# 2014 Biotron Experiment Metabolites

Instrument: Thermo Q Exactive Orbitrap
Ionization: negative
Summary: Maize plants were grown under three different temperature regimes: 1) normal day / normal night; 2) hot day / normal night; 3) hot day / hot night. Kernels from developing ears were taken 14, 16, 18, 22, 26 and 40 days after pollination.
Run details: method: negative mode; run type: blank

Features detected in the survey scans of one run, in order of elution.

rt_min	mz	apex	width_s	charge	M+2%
1.49	349.8667	1.7e4	4	-	-
1.52	234.7610	1.8e4	5	-	-
1.53	322.8718	2.3e4	11	-	-
1.53	339.8773	1.7e4	14	-	-
1.54	118.0144	1.7e4	8	-	-
1.54	157.0116	1.6e4	4	-	-
1.55	102.9332	2.9e4	2	-	-
1.55	334.8426	1.7e4	6	-	-
1.55	100.9333	1.6e5	5	-	-
1.56	130.9364	1.8e4	8	-	-
1.56	75.0081	8.3e4	13	-	-
1.56	112.9823	1.7e4	3	-	-
1.57	229.9158	5.9e4	279	-	-
1.57	317.8950	2.5e4	12	-	-
1.58	102.9332	2.9e4	4	-	-
1.58	128.9805	2.3e4	15	-	-
1.58	324.8978	1.9e4	9	-	-
1.59	234.9026	1.9e4	17	-	-
1.59	139.0035	1.7e4	3	-	-
1.62	146.9610	8.2e4	11	-	-
1.62	178.8839	3.5e4	98	-	-
1.63	91.0127	1.7e4	6	-	-
1.64	114.9339	1.8e5	5	-	-
1.64	202.9411	2.1e4	19	-	-
1.64	366.8614	1.9e4	8	-	-
1.65	222.9474	1.8e4	9	-	-
1.65	400.8563	1.7e4	2	-	-
1.66	318.8696	2.4e4	4	-	-
1.67	100.9333	1.7e5	9	-	-
1.67	112.9823	1.9e4	6	-	-
1.67	376.9007	1.8e4	9	-	-
1.67	90.9938	1.7e4	18	-	-
1.68	220.9655	1.9e4	11	-	-
1.68	392.8744	1.8e4	9	-	-
1.69	208.9346	1.7e4	2	-	-
1.70	102.9332	3.0e4	5	-	-
1.71	426.8278	1.8e4	3	-	-
1.72	144.9917	1.6e4	7	-	-
1.72	284.9171	2.0e4	6	-	-
1.72	138.9068	1.9e4	2	-	-
1.73	158.9390	1.7e4	10	-	-
1.73	359.8708	1.6e4	3	-	-
1.75	232.7637	2.4e4	12	-	-
1.75	100.9333	1.6e5	3	-	-
1.75	256.9546	1.7e4	3	-	-
1.77	75.0081	7.7e4	2	-	-
1.77	99.9254	4.0e4	64	-	-
1.79	75.0080	7.5e4	4	-	-
1.80	118.9268	1.1e5	43	-	-
1.80	102.9332	3.3e4	5	-	-
1.80	161.8939	2.1e4	11	-	-
1.80	352.8533	2.3e4	4	-	-
1.81	100.9333	1.6e5	10	-	-
1.82	110.0245	1.7e4	13	-	-
1.82	146.9610	8.7e4	15	-	-
1.82	130.9364	1.6e4	14	-	-
1.83	102.9332	3.1e4	3	-	-
1.83	164.8954	1.9e4	4	-	-
1.84	114.9339	1.8e5	9	-	-
1.85	195.9241	1.6e4	3	-	-
1.85	355.8188	1.6e4	6	-	-
1.86	170.9442	2.5e4	21	-	-
1.86	125.8732	1.6e4	16	-	-
1.87	334.8425	1.8e4	4	-	-
1.89	75.0080	7.0e4	4	-	-
1.89	102.9332	2.9e4	3	-	-
1.90	98.9065	1.8e4	7	-	-
1.91	392.8740	2.2e4	3	-	-
1.92	114.9339	1.7e5	4	-	-
1.93	102.9332	2.5e4	2	-	-
1.94	184.8896	2.0e4	11	-	-
1.94	264.9084	2.0e4	21	-	-
1.94	259.9185	1.8e4	9	-	-
1.94	186.9174	1.8e4	6	-	-
1.95	121.9046	1.8e4	8	-	-
1.95	367.9061	1.6e4	6	-	-
1.96	102.9332	2.9e4	3	-	-
1.96	143.0349	1.6e4	6	-	-
1.97	260.8731	2.4e4	4	-	-
1.97	359.8708	1.7e4	7	-	-
1.98	220.9655	2.0e4	8	-	-
1.99	100.9333	1.4e5	2	-	-
1.99	176.9520	1.7e4	4	-	-
1.99	112.9823	1.6e4	3	-	-
1.99	116.9419	1.6e4	2	-	-
1.99	266.8476	1.9e4	4	-	-
2.00	178.9037	1.8e4	16	-	-
2.00	170.9442	1.8e4	23	-	-
2.00	100.9333	1.5e5	2	-	-
2.00	102.9332	3.3e4	2	-	-
2.01	365.8848	2.5e4	18	-	-
2.02	376.9006	2.0e4	6	-	-
2.02	406.8461	2.0e4	6	-	-
2.02	311.9336	1.6e4	3	-	-
2.03	136.9096	7.1e4	234	-	-
2.04	102.9332	2.5e4	3	-	-
2.04	158.9390	1.8e4	12	-	-
2.04	400.8562	1.6e4	2	-	-
2.06	118.9267	8.7e4	1	-	-
2.06	142.9288	1.6e4	10	-	-
2.07	112.0402	2.1e4	21	-	-
2.07	294.9147	1.7e4	7	-	-
2.07	114.9339	1.8e5	9	-	-
2.08	355.8187	1.8e4	4	-	-
2.08	200.9404	1.6e4	3	-	-
2.09	121.9046	1.7e4	4	-	-
2.09	162.8391	2.0e4	13	-	-
2.09	129.0194	1.8e4	4	-	-
2.09	199.8988	1.7e4	11	-	-
2.09	189.8889	1.7e4	4	-	-
2.11	202.9609	1.9e4	2	-	-
2.11	266.8475	1.9e4	3	-	-
2.13	353.8958	2.1e4	9	-	-
2.13	100.9333	1.6e5	7	-	-
2.14	75.0080	8.0e4	19	-	-
2.14	126.9792	7.6e4	69	-	-
2.15	100.9332	1.4e5	1	-	-
2.15	78.9584	2.8e4	61	-	-
2.15	169.9450	1.6e4	6	-	-
2.17	100.9332	1.3e5	1	-	-
2.19	114.9339	1.8e5	29	-	-
2.19	112.9823	1.8e4	7	-	-
2.20	100.9333	1.3e5	2	-	-
2.20	249.9637	1.8e4	15	-	-
2.22	186.9174	2.0e4	2	-	-
2.23	302.8948	1.6e4	7	-	-
2.23	150.9628	2.5e4	50	-	-
2.23	234.9116	1.8e4	10	-	-
2.24	291.8834	1.8e4	18	-	-
2.26	100.9333	1.6e5	3	-	-
2.26	75.0080	6.3e4	2	-	-
2.26	102.9332	3.1e4	6	-	-
2.27	118.9268	1.0e5	8	1	-
2.27	90.9939	1.7e4	3	-	-
2.27	318.8291	1.9e4	34	-	-
2.29	342.8719	2.5e4	9	-	-
2.29	120.0202	1.7e4	8	-	-
2.30	102.9332	2.7e4	2	-	-
2.32	112.9823	1.7e4	4	-	-
2.32	322.9128	2.0e4	3	-	-
2.32	259.9185	1.9e4	7	-	-
2.33	131.0348	1.7e4	3	-	-
2.33	129.0194	1.7e4	4	-	-
2.33	297.9021	2.1e4	8	-	-
2.34	232.9024	1.5e5	284	-	-
2.34	128.0354	2.0e4	6	-	-
2.34	314.8739	2.0e4	19	-	-
2.35	125.0243	2.0e4	13	-	-
2.36	291.8834	1.8e4	2	-	-
2.37	392.8742	1.6e4	7	-	-
2.40	75.0081	8.2e4	10	-	-
2.40	324.8977	2.3e4	2	-	-
2.40	227.9000	3.7e4	153	-	-
2.40	192.9082	1.9e4	6	-	-
2.40	168.9459	1.9e4	4	-	-
2.40	400.8560	1.8e4	4	-	-
2.40	222.9472	1.7e4	2	-	-
2.40	157.9786	1.7e4	13	-	-
2.40	157.0116	1.7e4	2	-	-
2.41	220.9391	8.5e4	276	-	-
2.41	118.0144	1.8e4	5	-	-
2.41	194.9665	1.6e4	2	-	-
2.42	160.9178	2.8e4	41	-	-
2.42	102.9332	3.1e4	9	-	-
2.45	256.9546	1.8e4	7	-	-
2.45	147.9389	2.7e4	11	-	-
2.46	102.9565	1.3e5	29	-	-
2.46	274.8854	2.3e4	6	-	-
2.46	87.9248	1.8e4	23	-	-
2.46	524.8475	1.8e4	7	-	-
2.48	96.9597	1.1e5	98	-	-
2.48	148.9185	7.8e4	210	-	-
2.48	96.0087	1.9e4	9	-	-
2.48	118.9268	1.0e5	11	-	-
2.48	146.9610	8.8e4	54	-	-
2.48	141.0192	1.8e4	9	-	-
2.49	218.8534	2.1e4	8	-	-
2.49	294.9147	1.7e4	3	-	-
2.49	137.0243	1.7e4	8	-	-
2.52	242.9058	2.3e4	17	-	-
2.52	236.8871	2.0e4	4	-	-
2.52	75.0080	7.6e4	8	-	-
2.53	118.9268	1.0e5	10	-	-
2.53	129.0194	1.7e4	10	-	-
2.54	316.8960	2.2e4	5	-	-
2.54	110.0245	1.8e4	11	-	-
2.54	229.9370	1.7e4	2	-	-
2.55	204.9795	1.6e4	11	-	-
2.56	318.8695	2.9e4	7	-	-
2.57	186.9174	2.0e4	5	-	-
2.57	290.9343	2.8e4	47	-	-
2.58	102.9332	2.6e4	2	-	-
2.58	272.8897	2.2e4	39	-	-
2.58	440.8874	1.7e4	9	-	-
2.60	100.9333	1.3e5	2	-	-
2.61	286.9335	2.1e4	7	-	-
2.61	302.8951	1.8e4	1	-	-
2.63	112.9823	1.9e4	7	-	-
2.63	119.0250	1.7e4	2	-	-
2.65	171.9316	2.2e4	5	-	-
